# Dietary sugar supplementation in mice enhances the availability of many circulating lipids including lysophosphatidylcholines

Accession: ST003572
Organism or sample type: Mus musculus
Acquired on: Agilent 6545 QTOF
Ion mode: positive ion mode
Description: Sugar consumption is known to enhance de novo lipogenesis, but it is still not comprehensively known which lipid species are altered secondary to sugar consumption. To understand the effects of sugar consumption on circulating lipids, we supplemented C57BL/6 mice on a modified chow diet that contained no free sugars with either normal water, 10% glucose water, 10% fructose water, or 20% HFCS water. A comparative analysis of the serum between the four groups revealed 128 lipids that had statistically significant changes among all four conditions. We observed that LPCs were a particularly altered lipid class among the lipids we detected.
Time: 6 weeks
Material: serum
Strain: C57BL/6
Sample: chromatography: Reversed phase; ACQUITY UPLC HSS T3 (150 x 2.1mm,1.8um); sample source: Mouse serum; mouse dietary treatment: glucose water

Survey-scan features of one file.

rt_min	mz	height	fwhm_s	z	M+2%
16.83	860.5	4.1e2	6	-	-
16.83	672.4	4.0e2	5	-	-
16.84	469.4	4.3e2	5	-	-
16.85	792.5	1.7e3	6	-	-
16.85	832.6	1.4e3	6	-	-
16.85	742.5	5.6e2	7	-	-
16.85	484.4	4.2e2	22	-	-
16.85	724.6	4.0e2	4	-	-
16.85	946.5	3.8e2	4	-	-
16.86	511.4	4.2e2	5	-	-
16.87	936.6	3.6e2	5	-	-
16.87	445.4	5.5e2	7	-	-
16.90	660.5	4.6e2	87	-	-
16.92	220.9	6.7e2	31	-	-
16.92	264.9	4.8e2	16	-	-
16.96	242.9	6.9e2	16	-	-
16.98	911.6	1.5e3	6	1	-
16.99	629.6	2.1e3	6	1	-
16.99	796.5	1.5e3	9	-	-
16.99	889.6	9.0e2	6	1	-
17.00	906.6	1.2e3	6	1	19
17.00	933.5	8.4e2	6	1	-
17.01	957.8	7.1e2	7	1	-
17.01	484.4	3.6e2	11	-	-
17.01	770.6	9.5e2	2	-	-
17.01	767.6	5.6e2	9	-	-
17.01	936.6	4.4e2	4	-	-
17.03	486.4	1.0e3	5	1	-
17.03	795.6	8.1e2	2	-	-
17.04	792.6	1.9e3	7	1	-
17.04	818.6	1.3e3	9	-	-
17.04	926.3	6.5e2	4	1	-
17.04	775.6	6.4e2	9	-	-
17.04	346.3	4.5e2	4	-	-
17.05	935.8	1.5e3	8	1	22
17.05	766.6	1.0e3	10	-	-
17.05	556.5	8.2e2	5	-	-
17.05	263.2	6.6e2	9	-	-
17.05	563.6	6.1e2	6	-	-
17.05	1215.7	4.6e2	3	1	-
17.05	1199.8	4.6e2	3	1	-
17.05	198.2	3.8e2	3	-	-
17.05	788.5	3.5e2	3	-	-
17.06	743.6	1.1e3	6	1	-
17.06	828.6	4.0e2	8	-	-
17.06	832.6	1.4e3	2	-	-
17.06	718.6	7.9e2	7	1	-
17.06	924.3	7.7e2	5	1	-
17.06	597.5	6.8e2	4	-	-
17.06	686.6	5.5e2	4	-	-
17.06	830.6	3.6e2	5	-	-
17.06	151.1	3.4e2	5	-	-
17.07	790.6	2.1e3	5	1	-
17.07	265.3	1.2e3	5	-	-
17.07	798.6	1.1e3	2	-	-
17.07	592.6	1.1e3	4	1	-
17.07	509.5	4.5e2	6	-	-
17.07	730.5	3.1e2	2	-	-
17.08	732.6	1.5e3	2	-	-
17.08	170.2	4.2e2	6	-	-
17.09	391.3	4.0e2	7	-	-
17.09	247.2	3.5e2	6	-	-
17.10	893.6	8.5e2	4	-	-
17.10	285.3	5.6e2	6	-	-
17.10	820.6	4.0e2	5	-	-
17.10	805.6	3.6e2	4	-	-
17.11	780.6	1.4e3	9	1	-
17.11	1054.5	8.0e2	12	-	-
17.11	839.6	5.1e2	6	-	-
17.11	483.4	3.6e2	5	-	-
17.11	857.1	2.0e3	8	-	-
17.11	1032.5	1.4e3	9	1	-
17.11	766.6	7.6e2	2	-	-
17.11	845.6	5.7e2	8	-	-
17.11	524.5	5.4e2	4	-	-
17.11	846.1	4.8e2	7	-	-
17.11	804.6	3.2e2	2	-	-
17.11	918.6	3.0e2	7	-	-
17.12	878.6	1.2e3	6	1	-
17.12	1680.2	3.3e2	3	-	-
17.12	427.4	3.3e2	7	-	-
17.12	917.5	3.2e2	10	-	-
17.13	798.6	1.7e3	6	1	-
17.13	816.6	1.4e3	11	-	-
17.13	1273.9	1.2e3	5	1	-
17.13	1690.2	1.1e3	5	1	-
17.13	369.4	7.7e2	11	-	-
17.13	1273.4	7.5e2	7	-	-
17.13	846.6	4.9e2	5	-	-
17.13	1690.7	3.5e2	3	-	-
17.14	385.3	1.9e3	5	1	-
17.14	1274.4	1.0e3	4	-	-
17.14	184.1	9.4e2	9	-	-
17.14	858.1	5.5e2	8	-	-
17.14	1055.5	4.3e2	11	-	-
17.14	919.6	3.4e2	3	-	-
17.15	892.7	1.7e3	7	1	25
17.15	753.6	1.5e3	9	1	-
17.15	776.6	8.8e2	6	-	-
17.16	820.6	1.4e3	4	1	-
17.16	777.6	7.6e2	14	-	-
17.16	926.6	7.3e2	8	-	-
17.16	887.6	3.0e2	5	-	-
17.16	817.6	8.8e2	10	-	-
17.17	942.6	1.1e3	12	-	-
17.17	992.6	6.3e2	9	1	-
17.17	1076.5	4.7e2	10	-	-
17.18	860.6	1.6e3	8	1	22
17.18	914.5	1.1e3	12	1	-
17.18	916.5	6.1e2	11	-	-
17.18	605.6	4.0e2	5	-	-
17.19	656.5	7.0e2	4	1	-
17.19	754.6	6.7e2	3	-	-
17.19	875.6	3.2e2	8	-	-
17.20	807.1	3.5e2	3	-	-
17.20	882.6	3.4e2	6	-	-
17.21	761.6	1.6e3	2	-	-
17.21	746.5	1.5e3	6	1	-
17.21	737.6	6.1e2	10	-	-
17.21	634.5	5.5e2	3	-	-
17.21	943.6	3.9e2	11	-	-
17.22	821.6	6.2e2	6	-	-
17.23	220.9	4.0e2	6	-	-
17.24	547.4	6.2e2	6	-	-
17.24	159.0	4.5e2	27	-	-
17.25	744.6	1.9e3	10	1	-
17.25	757.6	1.5e3	7	-	-
17.25	634.5	7.3e2	4	-	-
17.25	824.5	5.3e2	6	-	-
17.25	661.5	4.7e2	6	-	-
17.25	569.4	3.5e2	3	-	-
17.26	694.5	8.2e2	6	1	-
17.26	708.5	5.8e2	5	1	-
17.26	665.6	5.1e2	15	-	-
17.26	484.4	3.8e2	12	-	-
17.27	772.5	9.7e2	9	-	-
17.27	766.6	5.3e2	8	-	-
17.28	346.3	4.7e2	5	-	-
17.29	582.5	9.2e2	6	1	-
17.30	750.5	1.7e3	9	-	-
17.30	819.6	9.8e2	8	-	-
17.30	752.6	3.9e2	3	-	-
17.30	820.1	8.1e2	8	-	-
17.30	650.6	4.2e2	5	-	-
17.30	1616.2	3.4e2	6	1	-
17.31	283.3	6.0e2	5	-	-
17.31	866.5	3.8e2	6	-	-
17.32	751.5	9.9e2	9	-	-
17.32	818.6	7.6e2	8	-	-
17.32	893.0	3.5e2	4	-	-
17.33	842.5	7.9e2	9	-	-
17.33	918.6	7.2e2	15	-	-
17.33	881.5	5.1e2	8	-	-
17.33	1002.5	4.4e2	7	-	-
17.33	882.0	3.7e2	6	-	-
17.34	804.6	6.8e2	7	1	-
17.34	1199.4	4.5e2	6	1	-
17.35	799.5	2.1e3	8	1	17
17.35	1205.3	5.7e2	6	-	-
17.35	1199.9	5.6e2	6	1	-
17.35	936.6	3.2e2	28	-	-
17.35	1611.1	3.0e2	3	-	-
17.35	772.1	2.0e3	6	1	-
17.35	840.5	1.6e3	8	1	-
17.35	958.5	1.5e3	9	1	-
17.35	1542.6	1.1e3	4	1	-
17.35	1197.4	6.2e2	5	-	-
17.35	1151.4	5.1e2	4	1	-
17.35	1191.3	3.8e2	4	1	-
17.35	1205.8	3.7e2	4	-	-
17.35	862.6	3.6e2	4	-	-
17.35	843.5	3.4e2	6	-	-
17.35	828.6	3.0e2	6	-	-
17.36	184.1	1.2e3	13	-	-
17.36	980.5	9.4e2	8	1	-
17.36	1151.9	6.6e2	4	-	-
17.36	1196.9	5.6e2	5	-	-
17.36	1196.4	4.4e2	4	-	-
17.36	919.6	3.7e2	14	-	-
17.36	758.6	3.1e2	3	-	-
17.37	770.6	7.7e2	8	-	-
17.37	1230.9	4.4e2	5	-	-
17.37	748.5	3.8e2	7	-	-
17.38	1204.8	4.4e2	5	-	-
17.38	1191.8	4.2e2	4	1	-
17.38	1231.4	3.5e2	4	-	-
17.38	1261.8	3.3e2	4	-	-
17.39	852.6	8.2e2	9	-	-
17.39	687.6	5.2e2	6	-	-
17.39	757.6	5.1e2	6	-	-
17.39	844.5	4.8e2	6	1	-
17.39	805.6	4.6e2	4	-	-
17.40	673.5	7.4e2	6	1	-
17.40	1568.2	6.0e2	6	-	-
17.40	799.6	4.2e2	9	-	-
17.40	1187.9	1.5e3	5	1	-
17.41	1187.4	1.1e3	5	1	-
17.41	700.5	5.6e2	5	-	-
17.41	744.6	4.3e2	5	-	-
17.42	788.6	2.0e3	3	-	-
17.42	1221.9	3.6e2	3	-	-
17.42	1230.4	3.5e2	7	-	-
17.42	836.7	3.4e2	3	-	-
17.43	752.6	4.7e2	10	-	-
17.44	1592.2	1.6e3	6	1	-
17.44	917.6	9.4e2	12	-	-
17.44	890.5	6.3e2	9	1	-
17.44	1592.7	4.9e2	3	-	-
17.44	722.5	3.3e2	5	-	-
17.45	797.1	1.1e3	6	-	-
17.45	796.6	1.0e3	8	1	-
17.45	814.5	6.6e2	6	1	-
17.45	1212.9	1.5e3	5	1	-
17.45	1212.4	1.2e3	4	1	-
17.45	1617.7	5.2e2	3	1	-
17.45	531.4	4.7e2	3	-	-
17.45	1200.9	3.8e2	4	1	-
17.45	796.1	3.7e2	3	-	-
17.46	1642.2	1.1e3	5	1	-
17.46	822.1	1.0e3	6	-	-
17.46	1618.2	7.0e2	4	1	-
17.46	1225.4	3.1e2	3	-	-
17.47	1237.9	1.3e3	4	1	-
17.47	821.6	1.1e3	8	1	-
17.47	1237.4	9.3e2	4	1	25
17.47	1008.5	7.5e2	10	1	-
17.47	704.5	4.1e2	16	-	-
17.47	1201.4	3.9e2	5	-	-
17.48	530.4	9.9e2	6	-	-
17.48	1225.9	5.4e2	4	1	-
17.49	854.6	8.4e2	4	-	-
17.50	550.6	2.1e3	7	1	-
17.50	937.8	1.0e3	4	-	-
17.50	1180.2	5.3e2	6	-	-
17.50	1226.4	5.1e2	4	-	-
17.50	1574.5	3.9e2	3	-	-
17.50	1040.8	3.7e2	4	-	-
17.50	742.0	5.6e2	7	-	-
17.50	1179.7	5.4e2	7	-	-
17.51	868.7	1.3e3	6	1	-
17.51	854.6	1.0e3	4	1	-
17.51	1180.7	7.3e2	5	-	-
17.51	1168.7	4.7e2	9	1	-
17.52	742.5	6.2e2	5	-	-
17.52	1169.2	5.4e2	7	-	-
17.53	1506.9	1.4e3	7	1	-
17.53	937.8	1.3e3	3	1	25
17.53	413.4	3.2e2	2	-	-
17.55	959.8	1.2e3	6	1	-
17.55	981.8	6.5e2	4	1	-
17.55	775.4	5.7e2	6	-	-
17.55	726.5	6.9e2	10	1	-
17.55	748.5	3.9e2	6	-	-
17.56	1167.7	4.1e2	4	-	-
17.57	858.6	1.2e3	8	1	-
17.57	774.9	5.1e2	6	-	-
17.58	1478.9	2.0e3	6	1	-
17.58	1458.9	9.3e2	6	-	-
17.58	868.7	7.6e2	2	-	-
17.58	1155.7	5.8e2	6	-	-
17.58	1168.2	4.4e2	4	-	-
17.59	492.4	1.0e3	5	1	-
17.60	821.1	1.2e3	7	-	-
17.60	761.9	4.4e2	3	-	-
17.60	1155.2	4.4e2	6	-	-
17.60	820.6	1.5e3	4	-	-
17.60	831.6	4.4e2	12	-	-
17.60	1144.2	3.3e2	4	-	-
17.60	1143.7	3.1e2	2	-	-
17.62	844.7	8.0e2	15	1	-
17.62	1213.4	7.1e2	9	1	-
17.62	795.6	6.4e2	12	-	-
17.62	1226.4	3.4e2	6	-	-
17.63	750.5	1.1e3	7	-	-
17.63	1213.9	9.8e2	7	1	-
17.63	796.1	7.4e2	10	-	-
17.63	1618.2	4.3e2	7	1	-
17.64	729.6	1.7e3	6	1	-
17.64	710.6	6.9e2	7	1	-
17.64	1188.9	6.1e2	7	-	-
17.64	1190.4	5.0e2	7	1	-
17.64	1568.2	3.1e2	4	-	-
17.64	1547.2	5.3e2	6	-	-
17.64	1188.4	3.8e2	6	1	-
17.64	1607.2	3.4e2	7	-	-
17.65	718.5	6.9e2	5	-	-
17.65	751.6	6.5e2	8	1	-
17.65	1243.9	4.3e2	6	-	-
17.66	825.6	2.0e3	13	1	-
17.66	1202.9	1.5e3	6	-	-
17.66	1594.7	9.7e2	6	1	28
17.66	1536.2	8.4e2	5	1	-
17.66	806.1	4.6e2	5	-	-
17.66	766.6	3.4e2	4	-	-
17.66	1300.9	3.4e2	4	-	-
17.66	1269.9	3.3e2	3	-	-
17.66	1606.7	3.3e2	4	-	-
17.67	798.1	2.1e3	8	1	-
17.67	1190.9	5.0e2	6	-	-
17.68	830.6	7.0e2	12	-	-
17.68	1546.2	5.9e2	8	-	-
17.68	1230.9	4.9e2	7	-	-
17.68	1244.9	4.1e2	7	-	-
17.69	797.6	2.1e3	7	1	-
17.69	984.5	1.2e3	12	1	-
17.69	1235.4	5.0e2	7	1	-
17.69	1538.2	4.0e2	4	-	-
17.69	682.5	8.5e2	5	1	-
17.69	1244.4	5.9e2	8	-	-
17.69	1231.4	4.6e2	7	-	-
17.69	907.6	3.8e2	11	-	-
17.70	1235.9	5.8e2	7	1	-
17.70	1231.9	4.6e2	4	1	-
17.70	704.5	3.4e2	18	-	-
17.70	369.4	3.2e2	2	-	-
17.71	827.6	3.7e2	4	-	-
17.72	1006.5	7.4e2	14	1	-
17.72	996.8	7.2e2	4	1	-
17.72	895.6	4.7e2	17	-	-
17.72	687.5	3.4e2	3	-	-
17.73	908.6	4.4e2	20	-	-
17.74	716.4	3.7e2	59	-	-
17.74	857.6	3.1e2	4	-	-
17.74	866.5	1.6e3	16	-	-
17.74	848.6	7.5e2	8	1	-
17.74	944.6	7.1e2	15	1	-
17.74	840.6	5.8e2	9	-	-
17.75	794.6	3.4e2	7	-	-
17.76	538.5	9.0e2	6	1	-
17.77	520.5	5.2e2	6	-	-
17.77	774.6	4.9e2	10	-	-
17.79	560.5	1.3e3	6	1	-
17.79	625.6	5.4e2	8	-	-
17.79	909.5	4.1e2	11	-	-
17.79	849.6	4.0e2	2	-	-
17.79	869.5	3.9e2	10	-	-
17.79	855.7	3.4e2	5	-	-
17.80	780.6	3.8e2	8	-	-
17.81	867.5	1.0e3	18	-	-
17.81	284.3	3.5e2	11	-	-
17.82	338.3	5.1e2	71	-	-
17.82	666.6	3.0e2	5	-	-
17.83	283.3	7.8e2	45	-	-
17.83	844.7	5.4e2	3	-	-
17.84	917.6	3.4e2	9	-	-
17.84	752.6	7.8e2	7	1	-
17.85	627.3	6.8e2	5	-	-
17.86	335.2	6.2e2	5	-	-
17.86	696.7	3.6e2	4	-	-
17.87	820.6	9.6e2	3	-	-
17.87	643.3	6.8e2	5	1	-
17.87	744.6	6.0e2	6	-	-
17.87	776.6	5.4e2	7	-	-
17.88	264.9	3.6e2	11	-	-
17.89	673.6	8.2e2	5	1	-
17.89	748.5	6.8e2	7	-	-
17.89	429.4	5.3e2	20	-	-
17.89	939.8	1.8e3	5	1	24
17.89	977.8	8.3e2	5	1	-
17.89	1026.9	7.4e2	5	1	-
17.89	242.9	5.3e2	13	-	-
17.89	608.5	4.7e2	4	-	-
17.90	586.5	5.9e2	6	-	-
17.90	687.6	4.7e2	5	-	-
17.91	983.9	5.7e2	6	1	-
17.93	858.6	6.3e2	12	-	-
17.93	767.5	3.6e2	5	-	-
17.94	744.6	1.4e3	4	1	-
17.94	796.6	5.2e2	12	-	-
17.95	820.6	1.7e3	5	1	-
17.95	445.4	1.5e3	12	1	-
17.95	952.8	8.1e2	6	1	-
17.95	766.5	7.8e2	8	-	-
17.95	859.6	3.8e2	12	-	-
17.95	843.6	3.5e2	4	-	-
17.98	902.6	1.3e3	8	-	-
17.99	774.6	1.3e3	7	1	-
17.99	892.6	7.9e2	11	-	-
17.99	920.6	6.1e2	12	-	-
17.99	159.0	3.6e2	5	-	-
17.99	970.6	3.2e2	4	-	-
17.99	1010.6	3.1e2	7	-	-
18.00	820.6	1.6e3	6	1	-
18.00	903.6	6.7e2	9	-	-
18.00	744.6	4.4e2	3	-	-
18.01	765.6	1.4e3	10	1	-
18.02	919.6	1.0e3	7	-	-
18.02	842.6	4.9e2	16	-	-
18.03	774.6	1.8e3	4	1	-
18.03	850.6	9.3e2	11	1	-
18.03	838.6	6.2e2	15	-	-
18.03	789.6	3.8e2	8	-	-
18.03	864.6	3.0e2	2	-	-
18.03	959.8	4.7e2	4	1	-
18.03	744.6	4.5e2	3	1	-
18.04	360.4	6.7e2	6	-	-
18.04	664.6	5.1e2	4	-	-
18.04	608.5	4.3e2	3	-	-
18.04	825.6	3.5e2	5	-	-
18.04	652.6	3.1e2	3	-	-
